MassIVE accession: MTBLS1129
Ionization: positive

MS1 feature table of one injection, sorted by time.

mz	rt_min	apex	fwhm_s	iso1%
614.454	7.69	5.1e3	3	-
668.497	7.69	5.0e3	3	-
121.100	7.69	4.6e3	4	-
700.504	7.69	4.5e3	2	-
461.188	7.69	4.2e3	3	-
865.515	7.70	4.2e3	5	-
457.349	7.71	9.5e3	3	27
626.396	7.71	7.7e3	19	-
675.486	7.71	5.6e3	3	-
659.509	7.71	4.8e3	2	51
379.282	7.71	2.5e4	3	-
441.250	7.71	1.8e4	3	23
376.273	7.71	1.3e4	2	48
437.194	7.71	9.5e3	19	-
425.279	7.71	7.6e3	2	-
386.261	7.71	5.0e3	3	-
283.261	7.72	1.6e4	2	18
385.261	7.72	1.0e4	2	-
368.285	7.72	7.3e3	2	70
227.627	7.72	6.8e3	4	36
207.114	7.72	5.6e3	2	-
541.415	7.72	5.5e3	2	70
385.758	7.72	4.9e3	3	-
401.282	7.72	1.4e4	5	24
355.279	7.72	7.6e3	3	67
649.469	7.73	6.6e3	3	37
372.252	7.73	5.2e3	2	45
389.300	7.73	5.2e3	3	-
363.268	7.73	2.3e4	3	46
239.237	7.73	1.6e4	3	-
205.631	7.73	8.9e3	4	29
528.405	7.73	7.1e3	2	62
350.259	7.74	2.8e4	3	37
313.594	7.74	1.4e4	2	-
331.281	7.74	1.1e4	2	-
354.276	7.74	1.0e4	3	-
399.256	7.74	8.2e3	4	-
314.461	7.74	8.0e3	2	-
342.268	7.74	5.3e3	3	63
190.000	7.74	4.7e3	3	-
